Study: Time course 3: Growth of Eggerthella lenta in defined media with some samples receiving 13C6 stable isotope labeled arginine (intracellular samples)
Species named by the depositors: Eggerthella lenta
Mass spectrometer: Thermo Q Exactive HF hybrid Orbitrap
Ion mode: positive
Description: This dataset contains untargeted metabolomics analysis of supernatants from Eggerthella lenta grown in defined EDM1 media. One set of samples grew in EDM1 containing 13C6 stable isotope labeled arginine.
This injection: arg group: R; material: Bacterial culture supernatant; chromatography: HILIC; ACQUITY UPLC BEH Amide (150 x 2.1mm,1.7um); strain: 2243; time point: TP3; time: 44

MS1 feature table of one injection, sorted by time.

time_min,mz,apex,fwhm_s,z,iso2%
3.14,233.1221,6.0e4,5,-,-
3.14,435.8200,5.7e4,20,-,-
3.14,438.3792,4.7e4,14,-,-
3.15,214.1089,2.7e5,14,-,-
3.15,141.9530,1.7e5,20,-,-
3.15,240.2330,1.2e5,6,-,-
3.15,184.9894,1.0e5,11,-,-
3.15,141.9902,5.8e4,6,-,-
3.15,404.3012,5.5e4,7,-,-
3.15,154.1228,4.8e4,13,-,-
3.15,404.8167,4.6e4,24,-,-
3.15,214.1804,4.6e4,11,-,-
3.16,177.9801,5.1e4,18,-,-
3.16,230.2477,4.8e4,10,-,-
3.16,214.2042,4.6e4,6,-,-
3.18,214.0706,3.2e5,26,-,-
3.18,140.0983,8.4e4,5,-,-
3.18,196.1526,6.7e4,10,-,-
3.18,464.7232,4.4e4,34,-,-
3.18,214.0348,2.2e5,8,-,-
3.18,214.0604,9.5e4,9,-,-
3.18,196.1562,8.8e4,9,-,-
3.18,202.0903,5.7e4,10,-,-
3.18,198.1599,5.6e4,40,-,-
3.19,75.1003,6.2e5,5,-,-
3.19,74.0847,6.1e4,36,-,-
3.19,196.1877,4.5e4,8,-,-
3.20,214.1436,1.7e5,11,-,-
3.20,234.1153,5.8e4,64,-,-
3.21,198.1745,6.2e4,4,-,-
3.21,217.0980,5.4e4,5,-,-
3.21,99.0138,4.7e4,4,-,-
3.23,214.1512,1.2e5,11,-,-
3.24,196.1600,2.4e5,83,-,-
3.24,187.1441,2.4e5,9,-,-
3.24,160.1334,2.1e5,7,-,-
3.24,179.0643,4.3e4,71,-,-
3.25,182.9768,1.8e5,31,-,-
3.25,139.0887,1.4e5,14,-,-
3.25,181.1336,8.0e4,16,-,-
3.26,138.0990,1.1e5,14,-,-
3.26,140.9667,5.3e4,6,-,-
3.27,200.0746,5.0e4,33,-,-
3.27,99.0138,4.7e4,6,-,-
3.28,141.9527,1.5e5,6,-,-
3.28,214.0545,7.0e4,10,-,-
3.28,217.0981,5.7e4,13,-,-
3.28,214.0488,5.4e4,5,-,-
3.28,219.0483,4.7e4,21,-,-
3.28,155.1546,4.5e4,24,-,-
3.28,77.9989,4.3e4,6,-,-
3.30,197.1683,9.3e4,5,-,-
3.30,231.1029,4.8e4,7,-,-
3.30,140.9665,4.6e4,4,-,-
3.32,141.9525,1.5e5,16,-,-
3.32,220.1183,1.5e5,6,-,-
3.32,214.1158,1.4e5,4,-,-
3.32,245.0963,7.2e4,9,-,-
3.32,435.8202,6.1e4,4,-,-
3.32,223.0545,5.7e4,14,-,-
3.32,193.1057,5.1e4,5,-,-
3.32,117.9597,5.0e4,13,-,-
3.33,198.1769,2.2e5,3,-,-
3.33,208.1542,1.5e5,23,-,-
3.33,115.9642,8.8e4,19,-,-
3.33,91.0544,5.3e4,44,-,-
3.33,213.2073,4.6e4,3,-,-
3.33,239.0065,4.6e4,5,-,-
3.34,214.0301,2.2e5,5,-,-
3.34,209.9461,6.2e4,24,-,-
3.34,214.9778,4.7e4,3,-,-
3.35,196.1562,8.6e4,8,-,-
3.35,214.1295,7.8e4,6,-,-
3.35,198.1960,5.7e4,7,-,-
3.36,237.0061,3.9e5,7,-,-
3.36,198.1769,2.1e5,3,-,-
3.36,184.9894,9.7e4,24,-,-
3.36,196.1526,7.6e4,8,-,-
3.36,377.9575,7.5e4,6,-,-
3.36,482.8614,5.3e4,4,-,-
3.38,108.5177,5.1e4,9,-,-
3.40,142.1592,6.9e4,8,-,-
3.40,198.1961,6.9e4,8,-,-
3.41,170.0814,3.2e5,25,-,-
3.41,214.0636,1.5e5,14,-,-
3.41,359.2367,1.2e5,15,1,-
3.41,196.1524,8.3e4,12,-,-
3.41,196.2214,8.0e4,33,-,-
3.41,74.1081,7.1e4,16,-,-
3.41,183.0309,5.7e4,47,-,-
3.41,196.1456,4.8e4,4,-,-
3.42,139.0504,2.4e5,6,-,-
3.42,198.1769,2.3e5,3,-,-
3.42,182.9761,1.5e5,36,-,-
3.42,197.1682,1.0e5,5,-,-
3.43,61.0399,3.7e5,121,-,-
3.43,119.0817,4.7e4,56,-,-
3.44,213.9740,4.4e4,23,-,-
3.45,200.1644,1.2e5,13,-,-
3.45,246.2429,4.6e4,14,-,-
3.46,300.1992,3.6e5,5,2,-
3.46,196.1805,2.0e5,38,-,-
3.46,214.1305,7.4e4,5,-,-
3.47,214.9724,1.4e5,9,-,-
3.47,213.2128,1.3e5,11,-,-
3.47,599.3907,6.2e4,5,-,-
3.47,112.0759,5.4e4,7,-,-
3.48,103.9557,7.8e5,98,-,-
3.48,198.1770,2.7e5,4,-,-
3.48,197.1681,8.7e4,5,-,-
3.48,141.9497,6.6e4,5,-,-
3.48,214.1225,6.3e4,5,-,-
3.48,181.1702,5.0e4,11,-,-
3.49,98.5122,7.4e5,9,-,-
3.49,210.1851,4.7e4,9,-,-
3.50,141.9651,1.6e5,21,-,-
3.50,196.1185,6.2e4,10,-,-
3.50,228.0083,4.8e4,9,-,-
3.50,178.0355,4.4e4,32,-,-
3.51,214.0312,2.6e5,5,-,-
3.51,214.0502,7.2e4,10,-,-
3.51,144.9889,6.7e4,31,-,-
3.51,140.1436,5.4e4,13,-,-
3.51,214.1337,4.8e4,5,-,-
3.52,214.1479,3.0e5,33,-,-
3.53,214.1444,1.8e5,9,-,-
3.56,213.2077,7.5e4,2,-,-
3.56,164.1072,6.2e4,42,-,-
3.56,201.9763,5.1e4,25,-,-
3.56,78.0423,5.1e4,29,-,-
3.57,72.9373,5.5e5,23,-,-
3.57,183.9853,9.4e4,6,-,-
3.57,218.1539,8.3e4,15,-,-
3.57,99.0139,7.7e4,6,-,-
3.57,217.0981,5.7e4,36,-,-
3.57,277.8605,5.7e4,71,-,-
3.57,144.9756,5.2e4,6,-,-
3.57,184.1814,4.5e4,25,-,-
3.57,165.1139,4.4e4,5,-,-
3.57,494.8125,4.3e4,18,-,-
3.58,198.1770,2.6e5,14,-,-
3.58,214.1194,1.0e5,8,-,-
3.58,197.1683,8.6e4,6,-,-
3.59,77.0390,6.6e5,31,-,-
3.59,214.1091,3.6e5,11,-,-
3.59,214.0673,2.2e5,16,-,-
3.59,196.1873,7.6e4,15,-,-
3.59,198.1958,7.1e4,3,-,-
3.59,74.1081,6.0e4,22,-,-
3.59,355.8766,5.9e4,3,-,-
3.59,176.1439,4.5e4,31,-,-
3.60,88.1122,4.0e5,10,-,-
3.60,190.1231,6.1e4,23,-,-
3.61,218.0912,4.5e4,16,-,-
3.61,198.1600,4.3e4,14,-,-
3.62,142.0865,7.0e5,244,-,-
3.62,141.9523,1.7e5,25,-,-
3.62,150.0552,6.3e4,7,-,-
3.62,407.8233,5.6e4,5,-,-
3.62,233.1220,5.5e4,28,-,-
3.62,404.8167,5.1e4,37,-,-
3.62,214.1259,4.9e4,5,-,-
3.62,394.3530,4.5e4,32,-,-
3.62,156.1386,3.9e5,9,-,-
3.62,137.1076,1.1e5,14,-,-
3.62,182.9978,6.3e4,6,-,-
3.62,241.2282,4.4e4,23,-,-
3.65,213.2073,7.4e4,8,-,-
3.65,196.1520,6.8e4,6,-,-
3.65,233.1220,4.5e4,11,-,-
3.66,253.1917,1.5e5,10,-,-
3.66,182.9416,5.0e4,12,-,-
3.66,316.2122,4.7e4,9,-,-
3.68,214.1227,7.3e4,3,-,-
3.69,139.9989,1.1e5,24,-,-
3.69,198.1959,6.3e4,6,-,-
3.70,214.0636,1.1e5,16,-,-
3.70,136.0218,6.6e4,47,-,-
3.70,99.0137,5.5e4,7,-,-
3.71,214.1439,1.5e5,5,-,-
3.72,214.0576,7.7e4,10,-,-
3.72,213.9740,4.6e4,9,-,-
3.73,196.1615,2.9e5,24,-,-
3.73,197.1684,1.1e5,25,-,-
3.74,110.0602,5.0e4,15,-,-
3.74,214.0448,5.0e4,8,-,-
3.74,459.8354,4.8e4,10,-,-
3.74,214.2118,4.7e4,12,-,-
3.75,320.2798,5.9e4,38,-,-
3.76,359.9103,1.5e5,6,-,-
3.76,96.9611,9.9e4,21,-,-
3.76,214.1306,8.3e4,9,-,-
3.76,196.1202,7.6e4,20,-,-
3.76,230.2477,5.8e4,32,-,-
3.76,99.0555,5.2e4,74,-,-
3.77,88.0758,7.5e5,29,-,-
3.77,213.9803,3.3e5,6,-,-
3.77,214.0705,2.5e5,4,-,-
3.77,255.0063,1.3e5,7,-,-
3.77,196.1524,6.5e4,11,-,-
3.77,345.2211,5.8e4,9,-,-
3.77,182.9397,5.7e4,14,-,-
3.77,127.9678,5.3e4,29,-,-
3.77,214.2051,4.5e4,10,-,-
3.78,118.1275,6.0e4,5,-,-
3.80,214.0603,8.2e4,7,-,-
3.82,214.1499,2.2e5,8,-,-
3.82,165.1390,4.3e4,26,-,-
3.83,214.1230,5.0e4,5,-,-
3.85,75.0999,6.5e5,4,-,-
3.85,214.0336,2.9e5,4,-,-
3.85,115.9643,8.9e4,67,-,-
3.85,213.2072,5.7e4,10,-,-
3.86,243.2074,1.9e5,8,-,-
3.86,74.0942,1.0e5,15,-,-
3.86,183.9853,9.3e4,7,-,-
3.86,99.0138,4.5e4,9,-,-
3.86,209.9459,4.2e4,8,-,-
3.87,192.1021,2.3e5,219,-,-
3.87,214.1257,5.6e4,6,-,-
3.87,233.1216,5.1e4,8,-,-
3.87,183.0317,4.9e4,21,-,-
3.88,182.9766,1.7e5,27,-,-
3.88,74.0941,1.3e5,13,-,-
3.88,183.0000,5.7e4,33,-,-
3.88,160.1334,5.0e4,8,-,-
3.90,144.9889,5.8e4,7,-,-
3.92,304.2848,5.4e4,17,-,-
3.95,214.0596,8.0e4,22,-,-
3.95,442.2901,8.0e4,10,-,-
3.95,141.1105,7.0e4,9,-,-
3.95,99.9693,4.9e4,11,-,-
3.95,99.0136,4.8e4,4,-,-
3.95,140.9665,4.6e4,7,-,-
3.97,74.0988,9.5e4,9,-,-
3.98,140.1072,6.9e5,11,-,-
3.98,77.0390,5.6e5,4,-,-
3.98,441.7886,1.3e5,11,1,-
3.98,331.9158,6.6e4,32,-,-
3.98,231.1029,5.1e4,20,-,-
3.98,233.1220,4.7e4,10,-,-
3.99,338.3422,6.5e4,14,-,-
4.00,99.0137,5.0e4,6,-,-
4.01,394.3529,5.1e4,34,-,-
4.01,277.8606,4.4e4,6,-,-
4.02,196.2183,4.9e4,6,-,-
4.03,162.0586,2.4e5,35,-,-
4.03,128.1072,1.6e5,11,-,-
4.03,96.9611,1.2e5,6,-,-
4.03,214.1198,1.0e5,16,-,-
4.03,214.0552,9.6e4,10,-,-
4.04,214.0675,2.2e5,4,-,-
4.04,214.1443,2.1e5,5,-,-
4.04,183.9852,1.0e5,5,-,-
4.05,197.1682,1.2e5,9,-,-
4.05,214.9775,8.4e4,4,-,-
4.05,190.1437,8.0e4,8,-,-
4.05,278.1859,7.9e4,7,-,-
4.06,214.2056,4.9e4,11,-,-
4.06,214.1356,4.7e4,4,-,-
4.07,60.0446,5.1e5,38,-,-
4.07,125.0905,5.4e4,41,-,-
4.07,233.1220,4.8e4,8,-,-
4.07,153.1025,4.4e4,20,-,-
4.09,198.1770,3.0e5,37,-,-
4.09,196.1615,2.6e5,9,-,-
4.09,74.0941,1.4e5,8,-,-
4.11,214.1089,3.2e5,15,-,-
4.11,449.8145,5.1e4,27,-,-
4.12,355.8768,4.7e4,21,-,-
4.13,141.9908,4.7e4,6,-,-
4.14,118.0677,6.0e4,8,-,-
4.15,260.2590,7.0e4,22,-,-
4.15,231.1297,5.1e4,3,-,-
4.16,74.0853,6.9e4,5,-,-
4.17,196.1562,1.1e5,12,-,-
4.17,494.8123,5.4e4,28,-,-
4.18,197.1684,1.1e5,6,-,-
4.18,144.9888,6.5e4,18,-,-
4.18,99.0138,6.1e4,14,-,-
4.19,239.1758,6.0e5,9,1,-
4.19,114.0915,4.5e5,101,-,-
4.19,114.1279,2.1e5,21,-,-
4.19,184.1337,5.3e4,29,-,-
4.19,201.9764,4.5e4,9,-,-
4.20,242.0229,8.6e4,6,-,-
4.20,196.1529,8.1e4,7,-,-
4.20,196.1177,6.8e4,8,-,-
4.20,196.1875,4.8e4,9,-,-
4.21,215.1054,9.4e4,3,-,-
4.21,198.1960,7.6e4,35,-,-
4.22,86.0602,6.8e5,5,1,-
4.22,147.0766,4.6e5,5,-,-
4.22,159.1211,1.9e5,233,-,-
4.22,196.1837,8.6e4,21,-,-
4.22,217.0980,6.4e4,11,-,-
4.22,82.8000,5.1e4,25,-,-
4.22,400.8226,4.5e4,6,-,-
4.23,98.5122,7.8e5,44,-,-
4.23,88.0758,5.9e5,9,-,-
4.23,385.1247,2.1e5,19,-,-
4.23,182.9762,1.6e5,20,-,-
4.23,155.1181,1.0e5,70,-,-
4.23,195.1234,1.0e5,33,-,-
4.23,273.2538,5.3e4,39,-,-
4.23,194.1182,5.1e4,100,-,-
4.23,216.9061,4.8e4,7,-,-
4.23,214.2113,4.4e4,7,-,-
4.24,198.1971,7.4e4,8,-,-
4.24,182.9690,6.5e4,9,-,-
4.24,214.2048,4.4e4,10,-,-
4.25,315.2648,8.4e4,7,-,-
4.25,278.1857,4.3e4,6,-,-
4.26,214.1226,8.0e4,12,-,-
4.26,214.1309,5.8e4,13,-,-
4.27,241.2282,6.2e4,45,-,-
4.29,214.0348,2.3e5,3,-,-
4.29,86.0602,1.4e5,3,-,-
4.29,141.9290,6.4e4,6,-,-
4.29,140.9667,6.3e4,7,-,-
4.29,182.9397,6.0e4,31,-,-
4.29,256.1762,4.5e4,14,-,-
4.29,336.3116,4.5e4,7,-,-
4.29,210.1850,4.4e4,18,-,-
4.29,389.2583,4.3e4,19,-,-
4.31,74.0940,1.5e5,5,-,-
4.31,214.0487,5.8e4,15,-,-
4.31,217.0979,5.6e4,6,-,-
4.31,118.0674,5.4e4,3,-,-
4.31,229.1920,5.2e4,8,-,-
4.31,151.0967,4.9e4,28,-,-
4.32,233.1219,5.3e4,19,-,-
4.35,214.0355,1.6e5,3,-,-
4.35,307.9003,1.2e5,46,-,-
4.35,239.1495,9.3e4,38,-,-
4.35,333.2116,7.2e4,25,-,-
4.35,201.9764,5.3e4,34,-,-
4.35,407.8238,4.9e4,7,-,-
4.35,99.0138,4.7e4,9,-,-
4.35,168.9198,4.6e4,10,-,-
4.35,99.9692,4.3e4,9,-,-
4.36,214.1124,1.8e5,5,-,-
4.36,196.1525,7.0e4,12,-,-
4.36,196.1896,4.3e4,6,-,-
4.37,214.0706,2.8e5,19,-,-
4.37,152.0708,8.9e4,12,-,-
4.37,182.9694,6.8e4,16,-,-
4.37,435.8200,5.8e4,48,-,-
4.37,60.0576,5.5e4,12,-,-
4.37,208.1699,5.3e4,10,-,-
4.37,245.1143,4.3e4,7,-,-
4.38,214.0329,3.2e5,13,1,-
4.38,237.2326,9.5e4,18,-,-
4.38,196.1195,7.6e4,16,-,-
4.38,182.9400,6.7e4,8,-,-
4.38,880.6362,5.3e4,9,-,-
4.39,139.0755,6.8e4,10,-,-
4.39,217.0979,5.5e4,5,-,-
4.39,144.9886,5.1e4,14,-,-
4.39,214.0399,4.5e4,5,-,-
4.39,210.1850,4.3e4,9,-,-
4.40,104.1071,1.1e5,6,-,-
4.42,165.1026,2.1e5,7,-,-
4.42,182.9776,1.9e5,10,-,-
4.42,214.1156,1.5e5,15,-,-
4.42,124.0758,9.0e4,8,-,-
4.42,60.0576,7.0e4,10,-,-
4.43,177.9802,5.1e4,31,-,-
4.43,438.3794,4.8e4,14,-,-
4.43,110.5219,4.8e4,17,-,-
4.43,106.0501,4.8e4,11,-,-
4.43,866.6202,4.3e4,5,-,-
4.43,214.2045,4.3e4,8,-,-
4.44,74.0941,1.5e5,13,-,-
4.44,140.9668,6.2e4,9,-,-
4.45,142.9558,1.3e5,50,-,-
4.45,94.0653,1.2e5,7,-,-
4.45,184.9895,1.0e5,45,-,-
4.46,72.9373,7.2e5,38,-,-
4.46,441.7887,2.1e5,7,2,-
4.46,226.2169,2.1e5,346,-,-
4.46,96.9611,1.7e5,35,-,-
4.46,291.8849,1.6e5,42,-,-
4.46,139.9989,1.3e5,46,-,-
4.46,111.0555,1.3e5,52,-,-
4.46,74.1078,6.9e4,23,-,-
4.46,231.1301,6.3e4,8,-,-
4.46,196.2180,5.7e4,6,-,-
4.46,194.1595,5.1e4,3,-,-
4.46,337.1214,4.3e4,7,-,-
4.47,214.1455,2.7e5,12,-,-
4.47,141.9653,2.5e5,43,-,-
4.47,198.1957,8.7e4,9,-,-
4.47,141.9890,8.6e4,13,-,-
4.47,227.1755,7.2e4,13,-,-
4.47,120.0558,7.2e4,8,-,-
4.47,294.8618,5.5e4,9,-,-
4.47,99.0555,5.3e4,30,-,-
4.47,234.1154,5.1e4,30,-,-
4.47,223.0544,5.1e4,27,-,-
